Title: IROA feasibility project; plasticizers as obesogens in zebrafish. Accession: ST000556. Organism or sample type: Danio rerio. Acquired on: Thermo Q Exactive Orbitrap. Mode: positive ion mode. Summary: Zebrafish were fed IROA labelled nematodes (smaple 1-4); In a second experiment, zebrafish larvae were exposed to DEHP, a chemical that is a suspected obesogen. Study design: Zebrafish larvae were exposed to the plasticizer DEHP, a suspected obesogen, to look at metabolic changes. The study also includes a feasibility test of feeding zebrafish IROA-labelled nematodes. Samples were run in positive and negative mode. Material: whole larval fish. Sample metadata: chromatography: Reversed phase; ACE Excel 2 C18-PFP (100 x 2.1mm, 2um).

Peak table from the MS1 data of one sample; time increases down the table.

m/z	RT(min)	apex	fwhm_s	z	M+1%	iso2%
169.533	11.17	9.2e4	3	2	22	-
385.183	11.17	8.6e4	3	1	19	-
224.063	11.17	8.1e4	3	-	-	-
225.060	11.17	5.6e4	2	-	-	-
263.055	11.17	3.9e4	3	-	-	-
171.138	11.17	8.8e4	4	1	14	-
90.507	11.17	5.4e4	2	-	-	-
157.122	11.18	5.5e4	10	-	-	-
149.521	11.18	4.6e4	2	-	-	-
318.130	11.19	2.6e5	3	1	17	-
178.035	11.19	1.0e5	2	-	-	-
102.006	11.19	7.4e4	7	-	-	-
312.141	11.19	6.8e4	2	1	16	-
136.075	11.19	5.0e4	3	-	-	-
293.171	11.19	1.1e5	3	1	16	-
179.070	11.19	5.4e4	3	-	-	-
271.190	11.19	5.0e4	3	-	-	-
341.157	11.19	6.7e4	4	1	18	-
160.034	11.19	4.0e4	3	-	-	-
83.517	11.20	6.0e4	12	-	-	-
369.189	11.20	8.2e4	3	1	22	-
89.507	11.21	1.2e5	3	-	-	-
90.505	11.21	6.9e4	6	-	-	-
301.201	11.22	4.4e4	3	-	-	-
183.138	11.22	4.1e4	14	-	-	-
155.106	11.23	1.4e5	4	1	10	-
102.062	11.23	6.7e4	7	-	-	-
102.060	11.24	7.5e4	4	-	-	-
90.507	11.24	5.6e4	3	-	-	-
79.018	11.25	3.0e5	8	-	-	-
110.071	11.25	4.9e4	44	-	-	-
102.008	11.25	6.3e4	2	-	-	-
215.163	11.27	3.0e5	3	1	13	-
237.146	11.27	3.0e5	3	1	13	-
197.153	11.27	1.5e5	3	1	12	-
168.085	11.27	6.4e4	3	2	23	-
90.506	11.28	5.7e4	2	-	-	-
73.532	11.28	6.0e4	9	-	-	-
195.174	11.28	4.4e4	3	-	-	-
83.517	11.29	6.1e4	7	-	-	-
312.142	11.30	5.8e4	2	-	-	-
178.035	11.30	8.7e4	3	-	-	-
201.112	11.30	4.8e4	4	-	-	-
90.507	11.31	5.2e4	2	-	-	-
293.136	11.31	3.9e4	4	-	-	-
244.226	11.31	3.9e4	3	-	-	-
88.076	11.32	1.8e5	300	-	-	-
89.507	11.33	1.2e5	6	-	-	-
307.150	11.33	4.4e4	4	-	-	-
102.006	11.34	7.3e4	7	-	-	-
90.506	11.35	6.1e4	2	-	-	-
166.097	11.36	2.3e5	99	-	-	-
169.122	11.36	7.6e4	3	-	-	-
281.171	11.36	7.0e4	5	1	17	-
268.187	11.36	6.4e4	12	-	-	-
141.127	11.36	4.0e4	6	-	-	-
102.061	11.36	6.8e4	5	-	-	-
90.977	11.37	7.4e4	84	-	-	-
99.014	11.37	4.1e4	12	-	-	-
266.152	11.37	8.1e4	11	-	-	-
356.280	11.38	6.6e4	3	1	22	-
83.517	11.39	4.6e4	3	-	-	-
83.037	11.39	4.2e4	11	-	-	-
90.506	11.39	5.9e4	1	-	-	-
215.163	11.40	6.4e4	3	-	-	-
90.549	11.40	4.6e4	4	-	-	-
205.179	11.40	8.4e4	2	1	15	-
369.187	11.40	6.6e4	2	1	18	-
273.253	11.40	6.1e4	1	-	-	-
331.248	11.40	5.6e4	3	1	27	-
163.093	11.41	4.5e4	2	-	-	-
353.229	11.41	5.1e4	2	-	-	-
185.627	11.41	6.1e4	136	-	-	-
193.158	11.41	4.0e4	9	-	-	-
297.181	11.41	4.0e4	1	-	-	-
225.195	11.42	2.7e5	2	1	12	-
211.169	11.42	5.7e4	11	-	-	-
311.196	11.42	5.3e4	2	-	-	-
132.540	11.42	4.7e4	1	-	-	-
150.026	11.42	4.0e4	1	-	-	-
223.096	11.42	2.3e5	2	-	-	-
289.049	11.42	1.6e5	2	-	-	-
181.122	11.42	1.2e5	3	-	-	-
172.045	11.42	4.1e4	2	-	-	-
144.048	11.42	1.6e5	3	-	-	-
123.033	11.42	1.6e5	3	-	-	-
569.218	11.42	1.5e5	2	1	34	-
345.112	11.42	1.4e5	3	-	-	-
133.520	11.42	1.2e5	2	-	-	-
884.331	11.42	1.2e5	1	1	33	-
79.054	11.42	8.2e4	2	-	-	-
257.081	11.42	8.2e4	2	-	-	-
151.533	11.42	7.6e4	3	-	-	-
330.076	11.42	7.3e4	2	-	-	-
878.309	11.42	7.1e4	1	-	-	-
856.327	11.42	7.0e4	1	1	61	-
862.346	11.42	6.1e4	2	-	-	-
363.122	11.42	4.5e4	1	-	-	-
185.153	11.42	4.3e4	4	-	-	-
553.249	11.42	4.1e4	1	-	-	-
597.215	11.43	2.6e5	2	1	34	-
107.049	11.43	2.6e5	2	-	-	-
185.060	11.43	2.3e5	2	2	17	-
152.552	11.43	2.3e5	2	2	16	-
192.065	11.43	2.1e5	2	-	-	-
77.038	11.43	2.0e5	2	-	-	-
91.054	11.43	1.8e5	2	-	-	-
232.058	11.43	1.7e5	2	-	-	-
148.076	11.43	1.3e5	2	-	-	-
834.346	11.43	1.1e5	2	1	56	-
361.613	11.43	9.6e4	2	2	45	-
187.126	11.43	7.8e4	493	-	-	-
142.525	11.43	7.7e4	3	-	-	-
386.138	11.43	7.4e4	3	-	-	-
156.070	11.43	7.4e4	2	-	-	-
121.077	11.43	6.2e4	2	-	-	-
121.065	11.43	5.1e4	1	-	-	-
156.030	11.43	4.5e4	2	-	-	-
350.090	11.43	4.1e4	2	-	-	-
145.530	11.43	2.8e5	3	-	-	-
190.086	11.43	1.9e5	2	-	-	-
249.562	11.43	1.0e5	2	-	-	-
186.054	11.43	1.0e5	2	-	-	-
124.515	11.43	8.2e4	3	-	-	-
389.645	11.43	7.3e4	2	-	-	-
90.506	11.43	6.9e4	2	-	-	-
135.558	11.43	5.9e4	3	-	-	-
304.094	11.43	5.8e4	2	-	-	-
369.111	11.43	4.7e4	1	-	-	-
224.100	11.43	4.4e4	2	-	-	-
78.046	11.43	4.3e4	2	-	-	-
160.539	11.43	3.8e4	1	-	-	-
144.564	11.43	2.0e5	2	-	-	-
333.582	11.43	1.7e5	2	2	32	-
141.044	11.43	1.6e5	3	-	-	-
104.062	11.43	7.7e4	2	-	-	-
413.101	11.43	6.2e4	1	-	-	-
98.096	11.43	6.2e4	3	-	-	-
290.126	11.43	6.1e4	2	-	-	-
205.573	11.43	5.9e4	2	-	-	-
245.059	11.43	5.7e4	2	-	-	-
153.127	11.43	4.7e4	2	-	-	-
409.152	11.43	4.5e4	1	-	-	-
171.138	11.44	9.8e4	3	-	-	-
97.076	11.44	9.4e4	342	-	-	-
84.058	11.44	6.2e4	5	-	-	-
469.163	11.44	3.8e4	1	-	-	-
614.245	11.44	2.3e5	2	1	31	-
89.507	11.44	1.2e5	2	-	-	-
636.223	11.44	7.6e4	1	-	-	-
592.262	11.44	6.3e4	1	-	-	-
873.355	11.44	5.5e4	1	-	-	-
608.224	11.44	3.9e4	2	-	-	-
88.023	11.45	2.2e5	28	-	-	-
248.555	11.45	2.1e5	1	-	-	-
226.559	11.45	1.8e5	2	2	26	-
98.014	11.45	7.7e4	263	-	-	-
100.510	11.45	7.3e4	55	-	-	-
299.185	11.45	3.9e4	2	-	-	-
115.112	11.45	3.9e4	1	-	-	-
428.658	11.45	3.8e4	1	-	-	-
118.065	11.45	2.4e5	3	1	12	-
317.196	11.45	9.1e4	2	-	-	-
204.565	11.45	8.3e4	2	-	-	-
311.182	11.45	4.4e4	2	-	-	-
334.221	11.45	4.0e4	1	-	-	-
675.237	11.45	4.0e4	2	1	31	-
178.099	11.45	3.9e4	2	-	-	-
187.087	11.46	2.1e5	2	-	-	-
343.106	11.46	1.9e5	2	1	18	-
653.257	11.46	1.8e5	2	1	45	-
271.068	11.46	1.2e5	2	-	-	-
203.081	11.46	1.1e5	2	-	-	-
113.036	11.46	1.0e5	3	-	-	-
339.176	11.46	9.5e4	2	-	-	-
304.140	11.46	8.5e4	2	-	-	-
261.159	11.46	5.6e4	2	-	-	-
609.291	11.46	5.4e4	2	-	-	-
456.690	11.46	4.6e4	1	-	-	-
102.062	11.46	4.1e4	1	-	-	-
163.544	11.46	4.0e4	2	-	-	-
103.050	11.46	4.0e4	189	-	-	-
276.586	11.46	3.8e4	1	-	-	-
631.276	11.46	2.9e5	2	1	45	-
132.081	11.46	2.7e5	2	1	11	-
246.065	11.46	2.0e5	2	2	28	-
328.060	11.46	2.0e5	3	1	19	-
117.057	11.46	1.5e5	2	-	-	-
147.068	11.46	1.3e5	2	-	-	-
144.081	11.46	1.2e5	3	-	-	-
349.112	11.46	8.1e4	4	-	-	-
170.060	11.46	7.0e4	2	-	-	-
150.525	11.46	6.8e4	3	-	-	-
224.070	11.46	6.8e4	2	-	-	-
115.054	11.46	5.4e4	2	-	-	-
90.507	11.46	4.6e4	2	-	-	-
183.566	11.46	4.2e4	3	-	-	-
268.060	11.46	1.5e5	2	2	24	-
143.072	11.46	7.4e4	2	-	-	-
261.086	11.46	7.1e4	2	-	-	-
